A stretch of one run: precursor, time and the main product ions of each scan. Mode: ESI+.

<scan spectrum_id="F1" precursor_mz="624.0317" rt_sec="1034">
<ions>
<p mz="393.9694" intensity="0.029"/>
<p mz="413.9748" intensity="0.022"/>
<p mz="415.9710" intensity="0.022"/>
<p mz="455.9839" intensity="0.027"/>
<p mz="475.9929" intensity="0.030"/>
<p mz="477.9876" intensity="0.059"/>
<p mz="540.0045" intensity="0.117"/>
<p mz="558.0139" intensity="0.035"/>
<p mz="622.0288" intensity="1.000"/>
<p mz="624.0323" intensity="0.025"/>
</ions>
</scan>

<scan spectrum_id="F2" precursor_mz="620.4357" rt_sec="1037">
<ions>
<p mz="289.9440" intensity="0.063"/>
<p mz="331.9531" intensity="0.154"/>
<p mz="351.9591" intensity="0.075"/>
<p mz="373.9621" intensity="0.058"/>
<p mz="393.9699" intensity="0.228"/>
<p mz="413.9742" intensity="0.143"/>
<p mz="415.9720" intensity="0.138"/>
<p mz="455.9857" intensity="0.176"/>
<p mz="457.9808" intensity="0.058"/>
<p mz="475.9916" intensity="0.226"/>
<p mz="477.9879" intensity="0.348"/>
<p mz="540.0042" intensity="1.000"/>
<p mz="541.0056" intensity="0.070"/>
<p mz="558.0156" intensity="0.291"/>
</ions>
</scan>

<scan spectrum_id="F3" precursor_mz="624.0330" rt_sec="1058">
<ions>
<p mz="331.9527" intensity="0.024"/>
<p mz="393.9703" intensity="0.031"/>
<p mz="413.9752" intensity="0.022"/>
<p mz="455.9837" intensity="0.030"/>
<p mz="475.9916" intensity="0.030"/>
<p mz="477.9880" intensity="0.048"/>
<p mz="540.0054" intensity="0.123"/>
<p mz="558.0143" intensity="0.047"/>
<p mz="622.0287" intensity="1.000"/>
<p mz="624.0314" intensity="0.025"/>
</ions>
</scan>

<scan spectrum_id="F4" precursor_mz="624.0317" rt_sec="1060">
<ions>
<p mz="393.9681" intensity="0.029"/>
<p mz="413.9741" intensity="0.026"/>
<p mz="455.9849" intensity="0.027"/>
<p mz="475.9927" intensity="0.030"/>
<p mz="477.9875" intensity="0.042"/>
<p mz="540.0046" intensity="0.113"/>
<p mz="558.0151" intensity="0.029"/>
<p mz="622.0288" intensity="1.000"/>
</ions>
</scan>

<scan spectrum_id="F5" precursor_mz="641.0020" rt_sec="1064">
<ions>
<p mz="338.0118" intensity="0.122"/>
<p mz="362.8382" intensity="0.112"/>
<p mz="455.9954" intensity="0.125"/>
<p mz="501.1134" intensity="0.122"/>
<p mz="520.0060" intensity="0.128"/>
<p mz="540.0052" intensity="0.205"/>
<p mz="575.9676" intensity="0.125"/>
<p mz="582.0197" intensity="0.168"/>
<p mz="586.1207" intensity="0.107"/>
<p mz="601.9481" intensity="0.110"/>
<p mz="602.0212" intensity="1.000"/>
<p mz="602.1038" intensity="0.108"/>
<p mz="603.0248" intensity="0.272"/>
<p mz="637.9752" intensity="0.118"/>
</ions>
</scan>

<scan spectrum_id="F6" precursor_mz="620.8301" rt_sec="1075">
<ions>
<p mz="289.9421" intensity="0.076"/>
<p mz="290.9258" intensity="0.061"/>
<p mz="331.9529" intensity="0.130"/>
<p mz="351.9592" intensity="0.107"/>
<p mz="393.9696" intensity="0.273"/>
<p mz="413.9760" intensity="0.215"/>
<p mz="415.9713" intensity="0.154"/>
<p mz="455.9854" intensity="0.189"/>
<p mz="457.9810" intensity="0.061"/>
<p mz="475.9911" intensity="0.258"/>
<p mz="477.9874" intensity="0.385"/>
<p mz="540.0040" intensity="1.000"/>
<p mz="541.0084" intensity="0.162"/>
<p mz="558.0146" intensity="0.316"/>
</ions>
</scan>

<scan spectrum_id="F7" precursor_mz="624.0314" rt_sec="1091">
<ions>
<p mz="393.9692" intensity="0.037"/>
<p mz="413.9762" intensity="0.021"/>
<p mz="455.9860" intensity="0.031"/>
<p mz="475.9918" intensity="0.036"/>
<p mz="477.9878" intensity="0.048"/>
<p mz="540.0050" intensity="0.119"/>
<p mz="558.0151" intensity="0.048"/>
<p mz="622.0288" intensity="1.000"/>
<p mz="624.0324" intensity="0.023"/>
</ions>
</scan>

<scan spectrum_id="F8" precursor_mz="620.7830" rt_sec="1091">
<ions>
<p mz="269.9380" intensity="0.058"/>
<p mz="289.9424" intensity="0.102"/>
<p mz="331.9525" intensity="0.121"/>
<p mz="351.9588" intensity="0.093"/>
<p mz="393.9690" intensity="0.236"/>
<p mz="413.9763" intensity="0.138"/>
<p mz="415.9703" intensity="0.136"/>
<p mz="455.9857" intensity="0.207"/>
<p mz="457.9832" intensity="0.059"/>
<p mz="475.9936" intensity="0.250"/>
<p mz="477.9874" intensity="0.414"/>
<p mz="540.0045" intensity="1.000"/>
<p mz="541.0056" intensity="0.087"/>
<p mz="558.0153" intensity="0.349"/>
</ions>
</scan>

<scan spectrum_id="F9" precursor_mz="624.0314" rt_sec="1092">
<ions>
<p mz="331.9527" intensity="0.020"/>
<p mz="393.9691" intensity="0.030"/>
<p mz="413.9739" intensity="0.024"/>
<p mz="415.9703" intensity="0.024"/>
<p mz="455.9866" intensity="0.027"/>
<p mz="475.9922" intensity="0.036"/>
<p mz="477.9878" intensity="0.058"/>
<p mz="540.0052" intensity="0.127"/>
<p mz="558.0134" intensity="0.047"/>
<p mz="622.0291" intensity="1.000"/>
<p mz="624.0304" intensity="0.022"/>
</ions>
</scan>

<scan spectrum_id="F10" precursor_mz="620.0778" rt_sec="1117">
<ions>
<p mz="269.9364" intensity="0.060"/>
<p mz="289.9422" intensity="0.066"/>
<p mz="331.9515" intensity="0.133"/>
<p mz="351.9574" intensity="0.083"/>
<p mz="393.9711" intensity="0.215"/>
<p mz="413.9748" intensity="0.114"/>
<p mz="415.9706" intensity="0.148"/>
<p mz="455.9857" intensity="0.240"/>
<p mz="457.9812" intensity="0.063"/>
<p mz="475.9920" intensity="0.223"/>
<p mz="477.9875" intensity="0.336"/>
<p mz="540.0042" intensity="1.000"/>
<p mz="541.0079" intensity="0.106"/>
<p mz="558.0152" intensity="0.332"/>
</ions>
</scan>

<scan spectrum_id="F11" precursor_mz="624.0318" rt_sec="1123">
<ions>
<p mz="393.9700" intensity="0.033"/>
<p mz="413.9752" intensity="0.025"/>
<p mz="455.9867" intensity="0.024"/>
<p mz="475.9916" intensity="0.026"/>
<p mz="477.9876" intensity="0.055"/>
<p mz="540.0042" intensity="0.121"/>
<p mz="558.0133" intensity="0.036"/>
<p mz="622.0289" intensity="1.000"/>
<p mz="624.0320" intensity="0.025"/>
</ions>
</scan>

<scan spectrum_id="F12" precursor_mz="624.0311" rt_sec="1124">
<ions>
<p mz="393.9688" intensity="0.031"/>
<p mz="413.9761" intensity="0.022"/>
<p mz="455.9855" intensity="0.030"/>
<p mz="475.9922" intensity="0.034"/>
<p mz="477.9884" intensity="0.045"/>
<p mz="540.0045" intensity="0.137"/>
<p mz="558.0142" intensity="0.048"/>
<p mz="622.0287" intensity="1.000"/>
<p mz="624.0322" intensity="0.028"/>
</ions>
</scan>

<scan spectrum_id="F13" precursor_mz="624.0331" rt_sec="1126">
<ions>
<p mz="331.9523" intensity="0.020"/>
<p mz="393.9693" intensity="0.035"/>
<p mz="413.9746" intensity="0.021"/>
<p mz="415.9715" intensity="0.021"/>
<p mz="455.9862" intensity="0.026"/>
<p mz="475.9933" intensity="0.032"/>
<p mz="477.9868" intensity="0.049"/>
<p mz="540.0043" intensity="0.125"/>
<p mz="558.0139" intensity="0.047"/>
<p mz="622.0287" intensity="1.000"/>
<p mz="624.0327" intensity="0.023"/>
</ions>
</scan>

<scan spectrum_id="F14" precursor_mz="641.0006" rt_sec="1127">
<ions>
<p mz="234.9787" intensity="0.222"/>
<p mz="254.9541" intensity="0.229"/>
<p mz="268.9345" intensity="0.236"/>
<p mz="435.4569" intensity="0.285"/>
<p mz="517.9966" intensity="0.363"/>
<p mz="526.9160" intensity="0.225"/>
<p mz="553.9420" intensity="0.225"/>
<p mz="562.0118" intensity="0.299"/>
<p mz="582.0147" intensity="0.260"/>
<p mz="590.7444" intensity="0.232"/>
<p mz="599.9742" intensity="0.303"/>
<p mz="600.8752" intensity="0.225"/>
<p mz="602.0219" intensity="1.000"/>
<p mz="637.9644" intensity="0.243"/>
</ions>
</scan>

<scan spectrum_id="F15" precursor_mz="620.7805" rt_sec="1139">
<ions>
<p mz="289.9426" intensity="0.061"/>
<p mz="291.9372" intensity="0.060"/>
<p mz="331.9514" intensity="0.136"/>
<p mz="351.9583" intensity="0.125"/>
<p mz="353.9539" intensity="0.069"/>
<p mz="393.9695" intensity="0.239"/>
<p mz="413.9749" intensity="0.168"/>
<p mz="415.9705" intensity="0.189"/>
<p mz="455.9861" intensity="0.188"/>
<p mz="475.9924" intensity="0.213"/>
<p mz="477.9868" intensity="0.409"/>
<p mz="540.0042" intensity="1.000"/>
<p mz="541.0058" intensity="0.135"/>
<p mz="558.0148" intensity="0.282"/>
</ions>
</scan>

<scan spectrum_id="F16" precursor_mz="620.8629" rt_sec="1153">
<ions>
<p mz="289.9425" intensity="0.068"/>
<p mz="290.9250" intensity="0.067"/>
<p mz="331.9529" intensity="0.136"/>
<p mz="351.9592" intensity="0.091"/>
<p mz="393.9690" intensity="0.208"/>
<p mz="413.9751" intensity="0.116"/>
<p mz="415.9708" intensity="0.131"/>
<p mz="455.9849" intensity="0.199"/>
<p mz="457.9813" intensity="0.062"/>
<p mz="475.9919" intensity="0.208"/>
<p mz="477.9881" intensity="0.341"/>
<p mz="540.0041" intensity="1.000"/>
<p mz="541.0071" intensity="0.090"/>
<p mz="558.0137" intensity="0.315"/>
</ions>
</scan>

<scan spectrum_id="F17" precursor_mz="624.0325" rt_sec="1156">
<ions>
<p mz="393.9688" intensity="0.031"/>
<p mz="413.9750" intensity="0.023"/>
<p mz="455.9855" intensity="0.024"/>
<p mz="475.9909" intensity="0.030"/>
<p mz="477.9887" intensity="0.049"/>
<p mz="540.0048" intensity="0.133"/>
<p mz="558.0149" intensity="0.043"/>
<p mz="622.0287" intensity="1.000"/>
</ions>
</scan>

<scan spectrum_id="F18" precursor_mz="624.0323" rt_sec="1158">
<ions>
<p mz="393.9696" intensity="0.041"/>
<p mz="413.9753" intensity="0.020"/>
<p mz="415.9704" intensity="0.027"/>
<p mz="455.9861" intensity="0.030"/>
<p mz="475.9923" intensity="0.029"/>
<p mz="477.9865" intensity="0.056"/>
<p mz="540.0049" intensity="0.122"/>
<p mz="558.0159" intensity="0.038"/>
<p mz="622.0284" intensity="1.000"/>
<p mz="624.0314" intensity="0.022"/>
</ions>
</scan>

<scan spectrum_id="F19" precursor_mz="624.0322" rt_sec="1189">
<ions>
<p mz="331.9527" intensity="0.022"/>
<p mz="393.9697" intensity="0.036"/>
<p mz="413.9752" intensity="0.025"/>
<p mz="455.9857" intensity="0.024"/>
<p mz="475.9922" intensity="0.028"/>
<p mz="477.9872" intensity="0.050"/>
<p mz="540.0043" intensity="0.125"/>
<p mz="558.0151" intensity="0.040"/>
<p mz="622.0290" intensity="1.000"/>
<p mz="624.0325" intensity="0.022"/>
</ions>
</scan>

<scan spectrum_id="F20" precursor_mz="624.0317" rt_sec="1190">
<ions>
<p mz="393.9692" intensity="0.028"/>
<p mz="455.9856" intensity="0.033"/>
<p mz="475.9915" intensity="0.027"/>
<p mz="477.9876" intensity="0.044"/>
<p mz="540.0046" intensity="0.116"/>
<p mz="558.0142" intensity="0.040"/>
<p mz="622.0289" intensity="1.000"/>
</ions>
</scan>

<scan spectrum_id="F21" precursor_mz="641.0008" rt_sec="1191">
<ions>
<p mz="270.9105" intensity="0.126"/>
<p mz="288.0016" intensity="0.186"/>
<p mz="288.9267" intensity="0.153"/>
<p mz="327.1516" intensity="0.133"/>
<p mz="393.9664" intensity="0.197"/>
<p mz="451.1469" intensity="0.146"/>
<p mz="455.9778" intensity="0.171"/>
<p mz="477.1516" intensity="0.155"/>
<p mz="538.0026" intensity="0.133"/>
<p mz="542.0175" intensity="0.135"/>
<p mz="582.0099" intensity="0.182"/>
<p mz="602.0197" intensity="1.000"/>
<p mz="603.0213" intensity="0.184"/>
<p mz="637.9719" intensity="0.129"/>
</ions>
</scan>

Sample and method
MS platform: maXis
Method: aqueous extract, maXis
Run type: blank
Dataset: Human dataset
MassIVE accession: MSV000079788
